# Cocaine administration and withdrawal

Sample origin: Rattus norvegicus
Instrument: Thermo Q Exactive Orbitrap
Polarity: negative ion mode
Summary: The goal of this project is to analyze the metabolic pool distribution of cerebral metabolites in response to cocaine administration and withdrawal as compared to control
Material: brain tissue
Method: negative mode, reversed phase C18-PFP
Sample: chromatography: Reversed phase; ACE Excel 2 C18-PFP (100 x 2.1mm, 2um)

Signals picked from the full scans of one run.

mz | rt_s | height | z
944.2 | 269 | 2.4e4 | 1
943.7 | 270 | 3.1e4 | 1
954.9 | 270 | 2.0e4 | -
966.5 | 270 | 6.3e3 | -
965.4 | 270 | 5.8e3 | -
515.3 | 271 | 3.8e4 | 1
235.1 | 271 | 3.7e4 | -
528.3 | 271 | 2.0e4 | 1
621.1 | 271 | 1.2e4 | 1
449.3 | 271 | 6.2e3 | 1
555.2 | 271 | 6.1e3 | 1
986.8 | 271 | 5.9e3 | 1
598.9 | 271 | 1.7e4 | -
704.6 | 271 | 7.4e3 | 1
263.6 | 271 | 7.3e3 | -
550.4 | 271 | 7.1e3 | -
988.6 | 271 | 5.9e3 | 1
424.3 | 272 | 2.8e4 | 1
392.3 | 272 | 9.7e3 | 1
166.2 | 272 | 2.2e4 | -
355.3 | 272 | 2.1e4 | -
367.3 | 272 | 1.1e4 | -
356.4 | 272 | 1.1e4 | -
227.2 | 272 | 8.3e3 | -
461.2 | 272 | 7.0e3 | -
444.3 | 273 | 2.1e4 | 1
607.4 | 273 | 7.4e3 | 1
466.3 | 273 | 7.0e3 | -
268.1 | 273 | 5.8e3 | -
341.2 | 273 | 2.5e4 | 1
436.3 | 273 | 6.8e3 | -
211.1 | 274 | 2.1e4 | 1
951.9 | 274 | 1.8e4 | 1
761.3 | 274 | 1.2e4 | -
174.3 | 274 | 7.6e3 | -
229.0 | 274 | 1.2e4 | -
246.1 | 274 | 1.1e4 | -
952.5 | 274 | 7.2e3 | -
215.2 | 274 | 1.5e4 | -
505.4 | 274 | 9.6e3 | -
283.3 | 274 | 8.9e3 | 1
403.2 | 275 | 2.7e4 | 1
950.9 | 275 | 1.7e4 | -
307.2 | 275 | 8.1e3 | -
962.4 | 275 | 6.2e3 | -
446.3 | 276 | 7.7e3 | -
262.0 | 277 | 1.3e4 | 1
452.2 | 277 | 9.1e3 | -
278.2 | 277 | 7.3e3 | -
474.3 | 277 | 7.0e3 | -
264.2 | 277 | 6.0e3 | -
209.1 | 277 | 9.4e3 | -
621.5 | 278 | 2.5e4 | 1
187.2 | 278 | 5.8e3 | -
643.4 | 278 | 6.8e3 | -
310.3 | 278 | 6.1e3 | -
609.4 | 279 | 1.8e4 | -
610.4 | 279 | 1.4e4 | 1
236.2 | 279 | 8.6e3 | -
631.2 | 279 | 8.2e3 | 1
505.1 | 279 | 8.2e3 | -
463.4 | 279 | 8.0e3 | -
653.3 | 279 | 7.9e3 | -
586.2 | 279 | 7.5e3 | -
221.2 | 279 | 7.3e3 | -
315.2 | 279 | 7.3e3 | -
338.3 | 279 | 7.2e3 | -
736.6 | 279 | 6.3e3 | -
421.2 | 279 | 6.0e3 | -
398.8 | 279 | 1.4e4 | -
671.2 | 279 | 6.5e3 | 1
588.9 | 279 | 6.4e3 | -
299.3 | 280 | 2.4e4 | 1
373.2 | 280 | 7.1e3 | -
649.4 | 280 | 6.8e3 | 1
690.6 | 280 | 6.7e3 | -
417.0 | 280 | 2.8e4 | 1
439.2 | 280 | 2.0e4 | -
667.3 | 280 | 1.4e4 | -
522.4 | 280 | 9.3e3 | 1
689.4 | 280 | 8.6e3 | -
645.1 | 280 | 7.7e3 | 1
628.4 | 280 | 6.5e3 | -
901.4 | 280 | 6.3e3 | -
545.1 | 280 | 5.8e3 | -
795.4 | 280 | 5.7e3 | 1
896.6 | 281 | 8.4e3 | -
593.2 | 281 | 6.0e3 | 1
414.4 | 281 | 6.0e3 | 1
424.3 | 281 | 8.3e3 | -
824.5 | 281 | 6.4e3 | -
269.0 | 282 | 6.7e3 | -
364.3 | 282 | 3.4e4 | 1
440.7 | 282 | 7.6e3 | 1
492.2 | 282 | 7.0e3 | -
448.2 | 282 | 6.7e3 | -
371.2 | 282 | 5.8e3 | -
357.2 | 283 | 2.0e4 | 1
440.3 | 283 | 6.7e3 | 1
271.2 | 283 | 9.0e3 | -
339.3 | 283 | 8.7e3 | -
395.2 | 284 | 1.0e4 | 1
370.6 | 284 | 7.3e3 | -
401.0 | 284 | 6.5e3 | -
301.2 | 285 | 1.1e4 | -
213.2 | 287 | 1.4e4 | -
425.2 | 287 | 1.3e4 | -
356.2 | 287 | 1.8e4 | -
281.2 | 287 | 1.2e4 | -
303.2 | 287 | 8.8e3 | -
355.3 | 287 | 6.5e3 | -
272.8 | 288 | 9.8e3 | -
363.1 | 288 | 8.3e3 | -
359.3 | 288 | 2.8e4 | 1
227.1 | 288 | 1.8e4 | -
502.3 | 288 | 9.8e3 | -
374.2 | 288 | 2.9e4 | -
348.0 | 288 | 1.5e4 | 1
350.1 | 288 | 1.1e4 | -
372.3 | 288 | 7.1e3 | -
505.8 | 289 | 1.8e4 | 1
209.2 | 289 | 1.1e4 | -
899.4 | 289 | 5.7e3 | 1
406.3 | 289 | 1.1e4 | 1
402.3 | 289 | 8.8e3 | -
317.2 | 289 | 8.4e3 | 1
405.4 | 290 | 2.0e4 | -
427.3 | 290 | 6.2e3 | -
345.5 | 290 | 2.4e4 | 1
344.6 | 290 | 2.3e4 | -
342.4 | 290 | 8.8e3 | -
172.0 | 290 | 6.7e3 | -
340.3 | 290 | 5.8e3 | -
343.5 | 291 | 1.5e4 | -
857.6 | 291 | 9.8e3 | -
859.2 | 291 | 7.3e3 | -
341.3 | 291 | 6.6e3 | -
339.4 | 291 | 5.9e3 | -
213.1 | 292 | 3.9e4 | -
335.2 | 292 | 3.6e4 | 1
856.9 | 292 | 2.6e4 | -
693.6 | 292 | 1.9e4 | 1
337.2 | 292 | 1.7e4 | -
861.4 | 292 | 1.4e4 | -
419.0 | 292 | 1.3e4 | -
441.1 | 292 | 1.2e4 | 1
325.3 | 292 | 1.1e4 | -
338.2 | 292 | 6.9e3 | -
453.4 | 292 | 5.9e3 | -
392.3 | 292 | 6.3e3 | -
287.3 | 293 | 2.7e4 | 1
431.3 | 293 | 9.4e3 | 1
239.1 | 293 | 7.9e3 | -
481.2 | 293 | 6.6e3 | -
394.3 | 293 | 1.7e4 | -
477.4 | 293 | 9.5e3 | -
395.3 | 293 | 9.3e3 | -
348.3 | 293 | 6.4e3 | -
877.2 | 293 | 6.2e3 | -
229.1 | 294 | 2.7e4 | -
298.2 | 294 | 1.5e4 | -
357.3 | 294 | 1.1e4 | -
491.3 | 294 | 1.0e4 | -
286.8 | 294 | 8.1e3 | -
378.3 | 294 | 5.6e3 | -
380.1 | 294 | 1.3e4 | -
303.1 | 294 | 1.0e4 | -
659.0 | 294 | 8.6e3 | -
236.2 | 294 | 6.3e3 | -
629.4 | 294 | 6.3e3 | -
462.4 | 294 | 6.2e3 | -
503.1 | 294 | 6.2e3 | -
958.5 | 294 | 6.0e3 | -
765.3 | 294 | 5.8e3 | -
363.2 | 294 | 5.7e3 | -
281.2 | 294 | 1.2e4 | 1
257.2 | 294 | 1.2e4 | -
520.4 | 294 | 8.7e3 | -
527.3 | 294 | 7.5e3 | -
998.3 | 294 | 7.2e3 | -
321.2 | 294 | 6.1e3 | -
187.2 | 295 | 8.5e3 | -
260.2 | 295 | 8.0e3 | -
390.3 | 295 | 7.5e3 | -
883.7 | 295 | 6.6e3 | -
440.0 | 295 | 6.4e3 | -
311.3 | 295 | 1.8e4 | 1
183.2 | 295 | 1.3e4 | -
535.3 | 295 | 1.1e4 | -
433.3 | 295 | 9.8e3 | -
848.4 | 295 | 9.0e3 | -
297.2 | 296 | 2.8e4 | -
227.2 | 296 | 1.2e4 | -
565.2 | 296 | 1.0e4 | 1
483.2 | 296 | 7.2e3 | -
391.1 | 296 | 6.7e3 | -
299.2 | 296 | 6.6e3 | -
890.1 | 296 | 6.4e3 | -
263.2 | 296 | 6.0e3 | -
376.3 | 296 | 3.3e4 | 1
